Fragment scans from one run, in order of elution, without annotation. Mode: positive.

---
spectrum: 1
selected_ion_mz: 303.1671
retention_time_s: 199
productMz: [86.0910,114.0501,120.0409,120.0788,121.0901,124.0757,138.0904,140.0857,148.0746,162.0857,180.1015,180.9704,181.1048,189.0709,197.9385,201.0995,202.0766,204.9839,207.1075,212.1080,220.1048,220.9981,227.1167,228.1139,232.0871,236.0451,240.0827,249.0099,252.9634,255.1079,255.1270,256.0701,258.1729,274.0847,287.1761,301.1392]
RelativeIntensity: [6.0,6.3,6.3,5.6,6.7,20.5,10.2,6.5,5.1,7.0,100.0,6.0,20.5,6.5,7.0,5.8,5.8,6.3,7.4,5.3,5.1,5.8,5.8,7.0,5.6,6.0,5.1,5.1,7.2,8.1,7.4,10.0,5.6,6.3,6.0,5.3]

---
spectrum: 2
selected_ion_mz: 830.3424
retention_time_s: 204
productMz: [124.0738,165.1046,180.1017,181.1077,235.9740,255.1178,300.1580,301.1696,303.1686,304.1702,353.0980,403.0973,404.1089,405.0788,438.2964,505.1753,528.0577,528.1772,529.1818,530.1774,581.1521,588.1095,591.9624,611.7844,621.9611,623.3603,624.2533,624.3256,643.9944,655.3193,665.0785,693.2712,694.3448,713.3273,746.1428,830.3380]
RelativeIntensity: [4.6,5.6,69.5,16.8,6.1,3.6,3.9,7.8,100.0,8.7,4.3,10.6,6.1,4.7,4.5,3.8,3.8,30.8,13.4,8.7,6.4,3.7,3.8,3.8,4.3,3.8,3.9,3.7,4.7,4.3,3.9,5.1,4.1,4.7,3.7,39.9]

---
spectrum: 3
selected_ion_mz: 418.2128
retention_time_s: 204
productMz: [118.9882,121.0808,124.0821,129.1020,136.0789,156.0495,178.0143,180.0995,220.0698,234.1222,235.1227,249.1393,250.9740,265.9317,266.1885,274.0234,274.0588,292.8729,294.1363,295.1352,296.1366,314.1189,337.1046,340.0702,353.1052,359.8422,367.0032,378.8325,383.2718,384.9436,386.1476,388.8556,403.1060,403.6764,416.1712,418.2176]
RelativeIntensity: [17.0,7.6,25.1,15.1,8.8,8.2,6.9,14.1,7.2,18.6,30.5,11.0,8.5,7.2,14.5,11.3,6.9,6.9,100.0,20.1,7.9,10.7,7.6,9.1,9.4,7.6,7.2,7.2,8.2,7.9,8.2,9.7,16.7,11.0,10.7,80.8]

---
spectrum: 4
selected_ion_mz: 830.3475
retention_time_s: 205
productMz: [138.0896,180.0242,180.1033,181.1036,303.1711,304.1749,335.9930,336.3306,359.1131,359.9750,374.0715,386.0881,388.9922,403.0928,423.0317,475.0176,526.9804,528.1813,529.1802,534.0610,573.5451,580.8290,581.1379,581.1738,629.7240,642.1046,650.0750,693.2715,699.2451,724.8484,728.8188,754.2568,762.2956,812.8900,828.3016,830.3474]
RelativeIntensity: [4.9,5.1,100.0,5.9,80.9,21.6,5.1,4.5,6.0,5.1,4.5,4.5,4.6,16.3,4.5,4.6,4.9,24.8,13.1,4.9,4.8,4.3,4.5,7.1,4.3,5.4,4.6,6.6,5.7,5.2,9.4,4.6,4.8,4.8,4.6,36.4]

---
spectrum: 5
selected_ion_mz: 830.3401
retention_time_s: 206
productMz: [118.0936,124.0718,150.0508,180.1032,181.1043,181.1911,182.1090,252.1402,303.1688,304.1726,311.9382,316.7949,359.1039,373.1133,391.1007,403.0995,442.7105,469.0660,486.1127,487.3164,514.0428,528.1815,564.2241,575.1235,581.1506,597.2783,600.9697,608.5115,623.0544,631.8048,646.0306,670.0851,680.4951,716.6103,795.1491,830.3414]
RelativeIntensity: [5.4,8.4,6.0,100.0,8.6,7.8,4.7,4.7,79.4,30.3,7.2,4.7,6.4,4.7,17.3,20.6,5.4,6.2,7.4,4.9,7.6,23.4,5.4,6.4,6.2,7.0,5.1,4.9,5.1,4.9,5.6,5.8,4.9,5.1,7.6,32.7]

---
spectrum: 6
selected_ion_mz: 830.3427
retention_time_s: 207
productMz: [121.0853,180.1029,182.1051,265.0862,277.0085,303.1011,303.1680,304.1817,330.9167,354.9342,385.0814,391.2224,393.0866,395.6546,403.0948,426.9545,427.0095,433.1779,460.0674,474.5578,492.1406,528.1805,535.0050,541.2831,560.5035,569.0955,570.3903,581.1561,659.5706,661.1912,679.0864,711.0738,748.6501,766.0256,828.4113,830.3421]
RelativeIntensity: [8.8,100.0,5.3,6.5,5.3,5.1,51.5,6.5,7.6,5.5,5.5,6.8,5.3,6.5,18.2,6.1,5.3,5.1,6.3,4.9,4.9,21.7,5.3,5.1,7.4,5.7,5.3,6.1,7.0,5.3,6.1,6.3,7.6,6.5,6.3,31.9]

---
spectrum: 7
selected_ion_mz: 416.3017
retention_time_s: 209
productMz: [85.0303,97.0666,109.1032,121.0896,124.0783,126.0879,130.0689,133.0155,137.1369,145.0224,157.0875,172.8963,176.0265,189.9402,211.1396,218.0954,219.0840,220.0988,221.1092,223.1230,235.1192,239.9579,241.7369,249.1393,260.9081,273.9832,279.1115,280.0766,289.1384,294.1355,295.1421,300.1347,306.9663,311.2012,330.8929,373.0450]
RelativeIntensity: [16.3,7.5,10.9,8.9,7.5,7.7,8.3,7.5,11.2,7.7,12.6,6.3,10.6,7.5,10.0,7.7,6.6,6.6,6.6,6.9,28.7,7.5,6.9,19.5,7.5,6.6,13.5,9.2,6.9,100.0,17.2,6.9,6.9,7.2,10.3,8.6]

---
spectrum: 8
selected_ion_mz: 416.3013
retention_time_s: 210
productMz: [118.0659,120.0699,121.0716,124.0746,147.0307,149.0224,180.1026,181.1031,182.0851,193.0699,213.1644,219.0927,231.2182,237.1834,255.2153,259.0457,271.9669,276.0143,290.1014,293.9988,294.1337,303.1671,304.1633,305.1644,309.0978,324.6578,352.2025,376.9371,385.0893,386.7011,387.6783,398.9992,403.0963,404.0978,404.9846,416.2966]
RelativeIntensity: [6.9,4.1,4.4,8.7,4.2,5.1,11.4,7.2,4.9,4.1,4.9,5.5,5.9,10.3,3.9,4.1,4.5,4.4,6.7,6.0,29.9,7.4,4.9,4.6,5.2,4.1,5.6,5.5,7.0,6.3,4.2,5.1,17.0,5.2,5.8,100.0]

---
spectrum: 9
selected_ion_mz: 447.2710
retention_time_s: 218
productMz: [99.9860,102.0684,110.9765,160.0942,172.0988,179.1409,189.1214,199.0835,205.1210,223.0126,239.1036,291.2135,296.1230,313.3643,317.1612,326.1502,328.9126,331.2196,347.0595,353.2512,356.0094,356.0868,359.2852,372.2174,373.1879,373.2564,375.1258,390.1758,413.2768,415.3242,427.2814,431.1789,440.9935,445.2415,445.2972,447.2689]
RelativeIntensity: [4.6,5.1,4.9,4.0,4.3,5.9,4.8,4.6,5.3,3.8,4.0,4.0,4.0,4.8,4.4,4.3,6.6,4.1,4.0,6.4,4.3,5.6,4.0,4.0,4.4,4.0,4.6,4.0,4.0,4.9,4.9,4.9,4.0,7.4,4.9,100.0]

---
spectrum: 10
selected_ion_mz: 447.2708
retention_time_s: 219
productMz: [122.0221,137.0968,145.1010,163.1530,172.1309,173.1368,185.1152,192.1640,197.0640,199.1423,211.0503,220.1829,229.1083,240.0490,249.0032,255.0071,296.1562,314.0903,322.1874,329.1664,353.1796,357.2346,375.1121,382.1961,389.6925,392.1186,403.1076,413.2964,414.3325,429.2222,433.3550,438.7331,443.9997,445.2213,445.2517,447.2707]
RelativeIntensity: [5.9,9.8,5.4,5.2,5.2,6.7,5.7,5.7,6.1,6.1,6.1,8.3,5.7,7.8,6.1,7.2,5.4,7.6,5.7,5.4,6.7,6.1,8.5,10.4,7.4,7.6,5.4,6.5,8.0,5.9,6.3,7.4,6.1,8.0,8.9,100.0]

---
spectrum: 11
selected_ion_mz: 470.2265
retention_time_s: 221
productMz: [99.1181,161.0049,181.0145,181.1235,202.9603,211.1293,221.9237,224.1009,225.1439,233.0677,257.1287,258.1339,267.1036,267.1414,270.1331,271.1261,292.1133,300.1531,317.1464,341.0945,344.1437,344.1761,345.0809,345.1448,346.1468,348.1231,380.1912,389.2735,393.1959,408.2883,409.1254,426.4790,432.4565,457.1910,468.2508,470.2333]
RelativeIntensity: [6.8,12.9,6.1,5.9,7.6,5.5,7.0,6.8,11.2,6.6,5.5,11.2,10.2,6.3,8.0,5.5,7.4,8.0,12.0,5.9,6.8,20.5,7.6,100.0,23.5,5.9,9.1,8.9,6.3,5.7,7.6,7.0,7.4,6.6,6.3,33.2]

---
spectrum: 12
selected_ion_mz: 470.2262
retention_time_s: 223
productMz: [84.0470,99.0412,147.1143,156.0797,159.1143,169.1017,184.0630,184.1242,220.0860,251.1742,252.1854,267.1169,290.9378,301.0840,308.8899,311.8611,317.1476,327.1108,335.2429,344.1728,345.1019,345.1436,346.1481,379.9700,395.3020,396.2947,397.3068,433.0942,442.1137,444.7737,463.1972,466.7061,467.3221,468.2429,468.2880,470.2315]
RelativeIntensity: [5.9,5.7,6.3,9.5,5.1,5.7,5.9,5.3,4.9,5.3,6.6,7.8,5.7,8.7,6.5,5.9,11.2,5.7,5.5,11.2,7.6,100.0,22.8,5.7,13.5,8.2,5.7,5.1,6.1,6.6,5.9,5.7,6.1,8.7,5.1,39.6]

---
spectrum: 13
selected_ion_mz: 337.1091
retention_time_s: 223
productMz: [110.0663,124.0776,125.0833,126.0915,134.0949,188.0743,195.0727,195.1475,221.0710,228.9332,232.1440,235.1444,246.0805,246.1083,262.1083,265.1104,266.2895,271.0978,275.1169,277.2017,291.2254,295.9956,296.9276,301.9517,307.1250,308.1231,313.1392,314.9824,315.1296,321.0848,322.8495,324.1372,325.1422,332.3658,337.1056]
RelativeIntensity: [2.4,9.4,4.8,2.0,2.0,2.7,2.5,2.0,1.7,2.7,3.2,2.7,1.8,2.0,2.0,2.0,2.6,2.5,2.0,1.8,1.7,1.8,2.0,2.5,2.5,2.9,2.5,2.4,4.8,2.8,2.3,18.9,8.0,1.9,100.0]

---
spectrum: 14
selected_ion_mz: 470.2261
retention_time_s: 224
productMz: [94.9681,119.0858,127.1090,143.1042,146.1048,162.0913,174.0225,185.1042,194.9881,213.1000,227.1180,227.1751,228.0750,251.1904,271.0657,302.2523,303.1666,318.1627,323.1369,327.2304,336.1119,343.1630,344.1787,345.1481,346.1483,353.2252,359.2776,372.1371,374.2918,377.2799,399.1266,402.3488,415.3200,426.0056,449.3284,468.2361]
RelativeIntensity: [5.2,5.2,4.9,5.6,5.2,6.9,4.7,4.9,4.9,5.4,8.1,5.2,4.9,6.9,5.2,5.4,4.9,4.7,7.5,4.7,7.1,5.8,6.4,100.0,22.9,5.6,4.9,6.6,5.2,5.6,6.6,5.1,6.7,5.2,4.9,6.6]

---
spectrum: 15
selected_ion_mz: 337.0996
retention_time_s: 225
productMz: [123.0842,126.0928,126.8904,144.0222,152.1060,158.9953,160.0757,163.1178,166.0874,173.9201,178.0642,202.0497,204.0155,208.0658,212.1247,219.8867,220.0858,229.0735,257.0935,264.0945,272.1418,273.0870,275.1292,286.1485,288.9918,292.9666,316.9135,318.1431,324.1418,330.6831,335.1698,337.1034]
RelativeIntensity: [1.3,3.3,1.3,1.4,2.1,1.6,1.2,1.4,1.3,1.4,1.4,1.5,1.3,1.2,1.3,1.8,1.6,1.4,2.1,1.5,1.3,1.3,1.3,1.4,1.4,1.3,4.2,1.9,17.7,2.6,1.5,100.0]

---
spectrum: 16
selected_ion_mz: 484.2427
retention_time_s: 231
productMz: [104.9509,113.0586,124.0799,139.1123,140.0711,148.0784,177.9338,188.1532,206.1004,213.1353,227.1756,271.0974,272.1518,285.1590,299.1326,300.1377,303.1781,310.2620,312.1497,313.1613,325.1290,326.9760,331.1688,352.9016,358.1494,359.1593,360.1647,393.6834,402.7255,449.3199,464.1768,467.5558,482.1481,482.2309,482.4797,484.2463]
RelativeIntensity: [9.4,9.8,8.5,11.7,9.8,13.7,9.1,9.8,8.8,15.6,9.4,13.0,14.7,9.1,9.8,13.4,13.7,9.1,10.7,14.0,9.8,9.1,28.7,9.4,39.7,100.0,35.2,13.4,12.1,9.8,9.4,11.7,10.1,22.2,8.8,27.7]

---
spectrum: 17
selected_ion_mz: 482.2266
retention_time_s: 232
productMz: [136.0779,137.0576,145.0156,152.0693,176.0242,176.1255,182.1016,186.1313,197.1058,211.1180,237.1161,241.0364,244.0832,253.2092,269.1299,270.1348,271.1143,271.1517,274.9411,284.1099,297.0827,298.1317,299.1310,325.6635,331.1677,337.0037,355.2252,358.1498,359.1580,360.1679,376.3553,382.3247,448.3316,454.2283,480.3568,482.2287]
RelativeIntensity: [17.3,9.5,10.2,16.0,9.9,11.6,13.9,13.6,12.9,9.5,10.9,11.9,9.9,11.9,12.2,12.2,11.2,12.9,10.2,18.4,17.3,13.9,17.0,12.2,10.9,10.5,11.9,57.5,100.0,10.9,12.2,11.2,9.9,17.0,16.0,57.1]

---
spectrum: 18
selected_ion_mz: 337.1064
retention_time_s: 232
productMz: [89.0562,124.0747,125.0872,141.0677,151.0644,154.0807,163.1089,173.0150,197.1053,199.0991,218.9270,228.9502,238.0249,253.9089,260.1759,261.0688,262.0754,277.1445,281.0781,291.1215,299.2061,304.0448,306.9913,315.1352,324.1399,325.1479,328.1390,331.0301,332.1190,335.1789,335.2381,337.1049]
RelativeIntensity: [2.9,2.6,4.6,1.9,2.4,1.8,2.4,2.4,2.3,1.8,2.5,2.9,1.9,2.4,3.7,2.5,2.5,3.0,2.6,3.2,2.5,3.8,2.8,2.7,18.1,4.9,4.1,1.9,2.0,3.0,2.3,100.0]

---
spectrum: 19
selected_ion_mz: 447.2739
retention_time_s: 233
productMz: [100.9483,107.0907,109.1008,110.0612,159.9990,183.0985,192.0303,197.1332,227.1283,247.1082,249.0822,282.9168,283.8567,298.1376,301.1690,303.1853,313.2435,325.0974,341.1325,355.2606,364.9359,374.9012,378.3346,389.1657,391.1678,392.6707,393.0486,406.1979,412.2730,413.3097,417.0424,430.2426,432.2118,433.1698,445.2000,447.2744]
RelativeIntensity: [6.9,12.9,8.8,8.5,9.5,9.5,7.3,14.5,9.5,8.5,12.0,6.9,6.9,8.5,12.6,8.8,8.8,8.5,6.9,7.6,6.9,10.1,9.1,9.8,6.9,6.9,6.9,8.2,7.3,8.2,8.2,8.8,6.9,12.9,10.1,100.0]

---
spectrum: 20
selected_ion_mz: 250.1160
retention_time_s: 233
productMz: [99.9903,119.0878,121.0836,150.0017,151.9893,153.0513,159.1154,165.0279,175.1602,182.0196,182.0511,183.0507,184.0426,193.0366,195.0479,196.1277,199.1017,215.0189,218.0561,223.1179,225.1537,241.0922,241.1244,243.1871,250.1123]
RelativeIntensity: [3.9,8.0,5.8,5.6,5.1,5.8,4.6,12.1,12.6,8.2,100.0,13.3,8.9,4.1,4.3,4.1,7.7,4.3,5.3,8.0,4.8,4.3,15.0,4.1,77.8]

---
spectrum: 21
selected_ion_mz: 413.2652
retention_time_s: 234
productMz: [86.0972,120.0789,130.0639,131.8604,149.1014,157.0500,173.0463,179.0655,195.0705,196.9707,199.0592,205.1290,211.1524,216.1458,217.1252,231.1290,245.0809,246.0747,246.1336,264.9148,286.8397,311.0381,311.1513,333.1974,345.0298,351.0460,355.1375,355.2692,372.8699,373.2607,374.2013,375.1715,391.0268,392.1491,411.1973,413.2615]
RelativeIntensity: [14.5,7.4,8.1,6.1,13.9,11.2,9.5,7.8,14.5,7.8,6.8,8.8,7.1,6.4,9.5,15.2,6.8,8.4,6.8,7.4,9.5,11.2,6.8,10.1,8.1,7.8,9.5,7.4,9.5,6.4,6.4,6.4,6.4,9.5,13.9,100.0]

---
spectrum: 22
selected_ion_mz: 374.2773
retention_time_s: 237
productMz: [105.0714,107.0859,119.0869,121.1032,131.0859,133.1007,135.1174,143.0851,145.1015,147.1164,157.0994,159.1162,161.1330,167.1073,171.1172,175.1508,185.1320,199.1486,200.1542,201.1637,211.1479,213.1645,214.1700,215.1797,227.1768,241.1949,245.1545,247.1696,261.1867,313.2156,319.2403,337.2556,355.2632,356.2667,357.2711,374.2786]
RelativeIntensity: [2.4,2.9,4.5,2.9,2.9,3.7,2.9,2.3,3.6,5.7,3.8,6.8,2.9,1.6,3.7,1.7,2.9,2.5,1.6,2.9,2.5,9.2,1.7,2.0,2.7,3.5,4.1,4.3,2.8,1.7,1.7,4.6,100.0,27.5,3.8,7.1]

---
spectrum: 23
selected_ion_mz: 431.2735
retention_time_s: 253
productMz: [143.0845,152.0997,157.0279,162.9962,183.1178,185.0779,185.2078,197.0132,200.1522,209.1281,253.2048,257.2150,265.0703,271.1072,280.0219,289.0974,305.1065,313.1518,339.1729,343.1503,343.2626,376.2874,377.2028,381.2803,385.0160,391.1152,393.1947,395.1139,397.3226,407.0604,413.3016,413.9816,429.2034,429.2658,429.3002,431.2779]
RelativeIntensity: [7.4,7.1,6.8,9.8,7.4,6.8,10.1,8.0,11.2,8.0,8.9,7.1,7.1,7.1,8.3,7.7,7.4,8.6,8.3,7.7,9.2,7.1,9.2,7.1,7.7,12.1,8.3,8.0,7.1,8.9,11.8,8.3,8.3,11.2,8.9,100.0]

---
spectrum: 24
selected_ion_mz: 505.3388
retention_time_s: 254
productMz: [86.0981,100.1122,113.0686,130.0858,137.1379,162.0921,169.0937,171.1217,172.0941,179.1350,184.9998,206.1138,231.1002,245.1527,253.0217,262.1031,266.7823,291.1720,297.2159,305.1493,311.1270,316.6982,355.2610,383.9447,402.3840,407.6802,414.7746,421.0808,451.0622,457.7742,470.2930,483.1167,497.2605,502.3948,503.3155,505.3343]
RelativeIntensity: [2.7,3.1,2.6,3.4,4.7,2.9,2.9,3.4,3.1,3.0,3.0,4.2,3.3,2.8,2.8,3.0,4.8,3.3,3.5,3.0,4.7,3.4,3.3,2.8,3.4,4.1,3.4,2.9,4.5,3.3,3.7,3.8,3.7,4.0,10.5,100.0]

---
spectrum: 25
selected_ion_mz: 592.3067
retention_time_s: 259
productMz: [124.0736,160.0752,161.9264,164.0706,180.1031,211.1244,225.1334,239.1541,245.1247,259.1470,269.1314,284.1497,299.1379,301.1534,302.1568,303.1669,324.2031,325.1808,332.1684,333.1828,343.1655,344.1685,345.0766,346.1956,348.2075,406.2151,407.2107,447.2372,457.9117,464.2064,465.2353,466.2346,467.2220,468.2389,589.3008,590.3068]
RelativeIntensity: [1.9,2.5,2.1,1.7,12.7,2.8,4.2,2.6,2.1,2.3,1.8,1.6,5.7,26.6,5.6,5.6,1.7,1.6,1.7,2.8,100.0,32.5,1.7,3.2,2.5,3.3,1.7,3.9,1.8,2.4,5.1,13.0,2.0,4.1,8.2,4.0]

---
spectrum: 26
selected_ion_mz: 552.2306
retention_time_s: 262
productMz: [89.0587,133.1107,154.9309,163.1472,249.0823,254.9863,325.1607,354.0211,395.2282,395.2682,396.2327,413.2348,414.2399,431.1961,431.2413,432.2546,449.2557,450.2557,457.5045,480.1855,480.5126,493.1882,494.1873,495.6908,511.2045,512.1963,522.3256,526.2160,529.1110,529.2139,530.2153,531.2221,532.2413,533.1924,550.0545,552.2266]
RelativeIntensity: [2.4,2.2,2.4,2.4,3.0,2.7,3.3,2.4,13.8,2.5,7.3,30.0,9.1,2.5,14.2,6.2,3.1,2.5,2.2,2.9,2.2,9.5,4.1,2.4,26.1,3.8,2.2,2.2,3.1,100.0,28.8,14.1,7.9,2.3,3.1,2.4]

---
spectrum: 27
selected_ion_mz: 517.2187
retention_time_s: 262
productMz: [95.0850,142.9372,145.0068,146.0959,157.0856,160.9454,162.1150,179.0383,182.1042,243.2160,249.0020,263.1454,288.9893,301.0400,308.0926,341.2351,349.1825,357.2933,365.1369,369.2278,371.2711,377.1965,379.6546,416.8651,434.2545,435.0256,436.2586,450.6641,461.8840,463.0678,473.2466,478.0023,498.5923,499.7765,515.3746,517.2242]
RelativeIntensity: [6.6,100.0,5.4,6.2,6.0,5.4,4.3,6.8,4.3,4.3,6.2,4.8,4.5,6.2,4.3,6.4,4.3,6.6,4.3,5.0,4.3,5.8,4.3,4.8,5.4,4.5,7.0,5.6,6.4,7.4,5.4,5.2,5.4,5.6,7.2,54.5]

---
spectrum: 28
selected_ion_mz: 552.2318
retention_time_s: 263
productMz: [120.0807,135.1160,154.9297,161.1285,177.1676,190.0577,201.1542,248.1253,251.0912,323.1270,344.2792,349.0599,357.2727,395.2241,396.2299,413.2353,414.2360,431.2489,432.2571,449.2584,493.1947,494.1976,511.2041,512.2068,513.2047,526.2914,529.1552,529.2136,530.2180,531.2128,532.2433,533.3560,547.2155,548.2322,550.3282,552.2261]
RelativeIntensity: [13.9,2.3,3.3,2.9,2.9,2.4,2.8,3.1,4.2,2.4,2.8,2.6,5.5,15.8,7.9,51.7,7.0,19.8,3.9,5.3,17.8,10.7,26.6,17.2,3.5,2.6,6.6,100.0,35.5,15.7,3.9,2.7,6.4,3.5,2.5,5.4]

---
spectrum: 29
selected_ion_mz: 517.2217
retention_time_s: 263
productMz: [119.0867,122.0582,129.0654,133.0476,142.9383,147.0759,149.1275,151.0554,160.9497,176.1629,182.0303,200.1519,201.1682,212.9978,235.9828,247.0142,258.1459,263.1804,275.0290,287.1033,299.1585,306.2107,353.2310,355.2724,371.3157,372.9790,399.3268,401.1707,401.3012,417.3465,419.2600,458.1881,459.3125,514.3969,515.3851,517.2190]
RelativeIntensity: [5.5,4.6,6.3,4.9,100.0,4.9,4.9,5.9,7.0,5.7,5.5,6.1,5.3,5.1,6.1,5.9,5.5,5.3,6.1,4.6,7.2,5.5,6.5,8.0,5.1,4.9,5.7,6.8,6.3,5.1,6.5,5.5,4.6,10.8,4.9,52.5]

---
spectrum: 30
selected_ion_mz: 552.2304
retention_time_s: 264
productMz: [120.0802,175.1485,201.1637,202.1194,226.1435,227.1475,231.1011,233.0904,251.0902,282.1089,329.1560,331.0512,357.2766,363.0926,393.2085,395.2249,396.2224,407.2057,413.2406,414.2405,417.3575,429.2229,431.2480,432.2534,449.2570,493.2029,494.1900,495.9900,511.2025,512.2076,513.1989,529.1301,529.2148,530.2205,531.2162,547.2240]
RelativeIntensity: [9.0,2.4,2.4,3.3,2.6,1.7,2.5,2.2,1.8,1.9,2.9,1.9,2.7,2.1,2.2,15.4,3.9,2.3,21.9,8.1,2.0,2.4,10.4,2.6,4.9,11.1,5.4,2.0,23.8,10.2,2.5,2.1,100.0,28.3,10.8,4.6]

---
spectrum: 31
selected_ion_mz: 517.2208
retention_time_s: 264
productMz: [109.1029,116.0767,142.9401,144.9345,147.0691,162.1132,210.1250,223.0117,226.1443,239.0894,243.1377,245.1520,250.1372,264.9364,280.2104,292.1757,300.1149,339.2703,348.0903,349.1563,376.1129,377.1353,379.1235,381.3059,391.3017,401.3327,435.2489,436.2239,437.2002,463.1425,485.0963,497.2749,512.1060,513.9371,514.4056,517.2213]
RelativeIntensity: [9.2,8.9,100.0,6.6,7.8,13.8,6.9,6.6,7.5,7.5,13.2,6.3,6.9,6.6,6.9,9.2,7.5,9.8,6.6,10.1,6.3,8.6,8.0,6.3,6.9,6.9,6.3,7.2,7.5,7.5,6.6,8.9,7.2,6.6,15.8,72.7]

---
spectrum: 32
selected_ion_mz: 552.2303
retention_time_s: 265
productMz: [116.0744,120.0823,149.1435,201.1641,215.0763,248.1330,251.0956,267.0866,301.1613,321.1819,331.1574,349.0542,357.2773,383.2309,395.2259,396.2248,411.2201,413.2349,414.2407,417.1369,431.2502,432.2499,433.2482,449.2527,493.1925,494.1967,511.2038,512.2054,513.2061,529.2149,530.2217,531.1243,531.2205,547.2263,550.2836,552.2286]
RelativeIntensity: [1.7,5.3,1.8,3.1,2.9,2.8,2.2,1.8,1.9,1.7,2.2,1.6,3.7,1.6,11.6,6.0,3.0,18.3,10.3,1.9,13.6,2.9,3.2,4.7,14.8,4.0,25.4,6.3,4.0,100.0,21.4,2.4,6.2,4.4,1.7,4.5]

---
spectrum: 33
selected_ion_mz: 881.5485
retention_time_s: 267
productMz: [169.1007,195.1345,226.1643,241.1920,242.1592,245.1597,248.1724,254.9678,257.1971,322.2545,337.2562,338.2575,348.1380,355.2632,356.2671,357.2737,358.2828,373.2729,374.2742,375.2737,391.2375,391.2887,409.2972,410.2984,447.2373,513.2301,536.1803,629.3155,637.9020,726.0352,732.2532,765.3079,768.2885,777.1935,783.5874,820.0651]
RelativeIntensity: [4.3,5.0,3.9,3.6,3.6,5.3,3.9,3.9,3.8,4.5,14.6,4.1,5.3,69.6,13.3,6.2,5.2,100.0,14.9,5.6,3.5,18.5,47.2,16.7,4.0,3.6,3.9,3.5,3.8,3.8,4.3,5.2,4.3,4.3,7.2,4.0]

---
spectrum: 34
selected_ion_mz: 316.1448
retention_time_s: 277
productMz: [124.0776,136.1148,138.0947,139.0926,149.0597,150.0638,160.0466,166.0854,176.0356,177.0725,180.1034,181.1080,183.9694,200.0657,204.0320,210.0419,219.0830,222.0414,229.1503,237.1514,240.0531,241.0567,242.0627,246.1531,258.0717,259.0685,264.1678,272.1126,273.1770,274.0860,288.1617,292.1674,293.1101,303.1062,303.1706,304.1716]
RelativeIntensity: [10.3,3.8,4.8,3.2,31.3,5.8,3.1,10.3,5.6,3.2,100.0,23.0,3.8,3.2,10.4,7.2,4.0,12.1,3.1,3.3,21.8,3.5,4.2,4.3,7.6,4.7,9.7,4.5,4.2,4.6,4.2,4.5,4.1,5.5,26.9,8.8]

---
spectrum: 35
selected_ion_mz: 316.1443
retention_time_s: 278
productMz: [105.0296,124.0771,125.0770,125.1368,136.1094,137.1308,138.0976,149.0608,150.0644,166.0886,180.0700,180.1012,181.1059,182.1105,201.0661,204.0287,204.0506,204.2083,214.0837,219.1465,222.0448,224.0386,240.0550,241.0634,242.0620,248.9134,258.0581,259.1939,264.1092,266.9736,274.1284,282.9312,295.0207,303.1703,304.1780,305.1229]
RelativeIntensity: [3.9,14.6,3.9,4.2,3.8,3.6,4.4,22.0,5.8,4.7,4.2,100.0,11.8,5.3,3.6,5.3,5.1,4.2,3.8,4.1,11.7,4.2,32.5,6.6,3.8,3.8,6.7,4.4,4.4,3.8,4.7,4.2,4.1,32.4,6.9,3.8]

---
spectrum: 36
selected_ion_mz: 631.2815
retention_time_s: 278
productMz: [154.9933,164.0753,177.0497,180.1007,218.0530,221.0405,222.0599,240.0540,247.0821,254.0733,257.1907,258.0614,297.1286,301.1572,303.1732,317.1158,332.2192,345.1507,347.1263,349.1271,359.1292,365.1379,366.1504,370.1471,376.1619,401.1315,496.2303,508.2101,522.3138,545.2617,586.3898,595.2888,602.1601,609.0020,629.2750,631.2796]
RelativeIntensity: [5.5,5.9,5.3,7.1,5.7,5.9,5.7,9.3,5.1,19.5,5.9,6.1,5.1,8.1,12.4,6.7,5.3,5.9,27.0,9.3,15.8,51.3,12.0,5.3,5.7,12.0,5.3,14.2,5.9,5.7,7.7,5.7,5.5,8.3,8.7,100.0]

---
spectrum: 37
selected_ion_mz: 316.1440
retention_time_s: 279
productMz: [85.0273,102.9674,124.0765,132.0765,149.0587,166.0899,180.1010,181.1059,199.1335,207.0151,211.0685,214.0747,217.1429,220.0226,222.0388,223.0378,230.8804,233.0377,236.0199,237.1814,240.0524,241.0700,242.0757,256.9670,258.0653,266.0314,283.1222,290.0800,292.1714,303.1704,304.0695,304.1627,314.0307,314.1335,314.1662,316.1463]
RelativeIntensity: [4.1,3.9,13.4,3.9,59.6,4.9,100.0,14.6,3.8,3.9,3.6,7.9,3.8,3.9,14.1,4.2,3.8,5.3,3.9,6.1,38.5,4.4,6.3,4.7,4.6,5.0,3.9,5.0,7.6,43.6,4.4,6.4,3.8,4.2,6.3,6.8]

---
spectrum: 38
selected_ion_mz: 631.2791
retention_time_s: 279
productMz: [136.0404,136.0841,141.0186,222.0439,236.1017,240.0576,297.1210,302.1474,326.9650,329.0541,331.2195,341.1182,343.1289,345.1456,347.1299,359.1333,365.1390,366.1434,400.1340,402.1402,457.1113,462.1059,465.2535,481.0740,506.2009,508.2023,509.2071,512.2377,559.1699,561.2133,562.1473,566.2750,572.5620,610.1824,629.0177,631.2798]
RelativeIntensity: [7.7,8.9,9.8,15.7,8.9,12.5,12.5,9.2,7.7,9.2,8.0,8.6,10.7,20.5,9.5,9.8,23.7,12.5,11.6,14.2,9.2,8.3,9.8,12.5,11.6,9.2,11.0,10.1,11.3,8.3,9.2,9.5,8.9,8.3,12.5,100.0]

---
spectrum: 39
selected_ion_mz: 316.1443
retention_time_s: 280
productMz: [105.0354,120.0807,120.8551,134.0990,135.0803,138.0930,149.0597,159.1174,163.1282,166.0871,178.0542,180.1013,181.1046,196.0601,203.0538,204.0432,204.1353,215.0551,222.0500,223.1281,224.0540,237.0249,237.9366,240.0536,241.0534,242.0634,244.1212,258.0671,263.1119,273.1547,287.1479,291.0754,303.1707,304.1179,304.1563,316.1429]
RelativeIntensity: [4.6,9.0,5.5,6.9,5.7,9.1,47.4,4.6,5.3,7.2,10.7,100.0,17.5,8.0,5.0,10.5,7.6,5.7,11.8,5.5,7.2,5.1,5.0,37.1,4.6,4.6,5.1,15.4,5.0,5.1,6.5,4.6,37.9,4.6,12.2,15.1]

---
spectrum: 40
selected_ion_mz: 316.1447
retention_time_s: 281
productMz: [110.0597,116.0744,120.0791,121.0877,124.0763,125.0781,138.0951,145.0983,149.0615,160.0752,163.0928,166.0885,167.0908,178.0504,180.1008,181.1033,184.0181,196.0644,204.0306,214.0762,218.0623,222.0465,224.0573,224.1268,240.0542,241.0586,242.0723,245.0919,246.1518,255.1438,257.1293,258.0635,259.1736,303.1722,304.1718,316.1433]
RelativeIntensity: [1.8,2.0,4.2,1.8,6.3,4.3,3.2,2.0,25.6,2.3,1.8,3.3,1.8,5.9,100.0,7.6,1.9,8.9,2.3,2.7,2.2,8.5,2.1,2.9,23.9,2.4,8.1,2.6,1.8,2.8,2.0,11.8,2.0,49.7,4.8,11.8]

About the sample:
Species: Homo sapiens
Acquired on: impact
Study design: Fecal metabolomics of healthy rural infants sampled repeatedly over a series of study visits in a legume supplementation study. The design supports comparing metabolite profiles across study days within the same infants.
Preparation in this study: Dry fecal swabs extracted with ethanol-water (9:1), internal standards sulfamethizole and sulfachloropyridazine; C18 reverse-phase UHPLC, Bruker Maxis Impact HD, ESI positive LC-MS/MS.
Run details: extract: ethanol-water (9:1); clinical group: healthy; method: C18 reverse phase, ESI positive, Maxis Impact HD; material: feces; time: day 18
Dataset: Malawi Legume Study
Tags: Stool, metabolomics
MassIVE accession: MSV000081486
